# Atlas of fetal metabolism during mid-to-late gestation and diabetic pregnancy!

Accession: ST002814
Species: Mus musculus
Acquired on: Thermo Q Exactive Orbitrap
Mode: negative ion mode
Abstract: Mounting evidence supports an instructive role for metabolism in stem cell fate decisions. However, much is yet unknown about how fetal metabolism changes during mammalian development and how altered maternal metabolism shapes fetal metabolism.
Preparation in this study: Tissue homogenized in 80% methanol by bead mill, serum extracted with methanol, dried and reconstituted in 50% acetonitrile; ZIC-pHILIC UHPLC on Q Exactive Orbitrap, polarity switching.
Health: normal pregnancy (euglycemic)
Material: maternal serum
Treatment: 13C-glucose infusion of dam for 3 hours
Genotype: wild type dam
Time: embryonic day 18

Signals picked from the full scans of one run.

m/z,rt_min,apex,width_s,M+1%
885.546,1.45,1.9e6,15,53
762.505,1.45,8.1e5,20,54
484.995,1.45,7.5e5,28,33
465.302,1.45,7.0e5,17,38
697.288,1.50,6.8e6,20,39
866.552,1.50,5.6e6,22,54
339.198,1.50,5.0e6,22,21
818.552,1.50,2.5e6,28,49
842.551,1.50,2.0e6,19,48
653.298,1.50,1.9e6,23,34
894.583,1.50,1.4e6,19,43
485.251,1.50,9.2e5,19,-
485.317,1.50,8.8e5,22,-
485.396,1.50,8.5e5,26,33
485.172,1.50,8.2e5,22,42
311.294,1.50,7.3e5,25,-
870.583,1.50,7.0e5,22,67
309.278,1.50,7.0e5,22,-
281.371,1.50,5.4e5,22,-
846.583,1.50,5.4e5,34,53
485.280,1.54,1.6e8,19,31
281.247,1.54,1.1e8,22,19
283.263,1.54,9.6e7,25,19
547.280,1.54,5.0e7,19,33
311.167,1.54,1.1e7,22,18
327.231,1.54,1.1e7,22,23
325.183,1.54,1.0e7,22,21
303.232,1.54,4.8e6,19,22
297.152,1.54,4.1e6,19,17
265.147,1.54,1.9e6,17,-
255.184,1.54,1.4e6,17,-
255.339,1.54,1.4e6,22,15
305.247,1.54,1.1e6,25,19
307.263,1.54,8.9e5,19,23
298.941,1.54,8.6e5,14,-
293.178,1.54,6.6e5,19,-
279.177,1.54,6.5e5,17,-
470.254,1.54,6.4e5,22,28
279.354,1.54,6.2e5,22,-
331.263,1.54,5.8e5,22,-
255.232,1.59,2.8e8,22,17
227.200,1.59,1.6e8,19,14
279.232,1.59,1.3e8,19,20
253.216,1.59,2.8e7,19,18
449.148,1.59,1.6e7,22,22
277.216,1.59,1.2e7,19,17
447.132,1.59,1.2e7,19,20
241.216,1.59,2.4e6,17,15
269.248,1.59,1.8e6,22,25
329.247,1.59,1.6e6,19,24
225.185,1.59,1.6e6,19,-
267.232,1.59,1.4e6,19,17
301.216,1.59,1.2e6,19,18
308.294,1.59,1.2e6,28,25
297.242,1.59,1.0e6,17,-
251.200,1.59,9.8e5,19,-
281.199,1.59,7.4e5,22,-
283.135,1.59,6.1e5,25,-
281.121,1.59,6.0e5,25,-
249.184,1.59,5.6e5,17,-
280.263,1.64,2.8e8,27,19
278.248,1.64,3.3e7,25,19
282.279,1.64,7.8e6,30,20
239.164,1.64,4.5e6,17,-
248.079,1.64,4.5e6,19,24
199.169,1.64,4.3e6,17,16
205.158,1.64,4.1e6,25,14
342.263,1.64,3.3e6,25,22
385.164,1.64,3.2e6,22,22
241.180,1.64,2.8e6,17,16
324.253,1.64,2.2e6,25,20
292.227,1.64,2.0e6,25,22
355.166,1.64,1.7e6,25,25
227.164,1.64,1.7e6,11,-
237.148,1.64,1.4e6,19,-
197.153,1.64,1.4e6,14,-
269.138,1.64,1.4e6,25,-
227.238,1.64,1.1e6,19,-
255.243,1.64,1.1e6,25,-
227.212,1.64,1.1e6,14,-
241.071,1.64,1.1e6,19,-
269.211,1.64,1.0e6,17,-
271.227,1.64,1.0e6,14,15
223.169,1.64,8.5e5,17,-
213.184,1.64,8.3e5,17,-
227.291,1.64,7.8e5,28,-
227.210,1.64,7.7e5,17,-
298.237,1.64,7.0e5,22,-
70.066,1.64,6.4e5,27,-
227.107,1.64,6.2e5,19,-
412.187,1.64,5.7e5,17,-
255.177,1.64,5.5e5,14,-
254.248,1.68,1.7e7,27,17
385.177,1.68,4.1e6,22,20
265.107,1.68,3.3e6,19,15
213.148,1.68,2.3e6,14,12
280.315,1.68,2.2e6,19,20
401.159,1.68,2.1e6,25,26
524.275,1.68,1.8e6,28,34
211.132,1.68,1.8e6,17,12
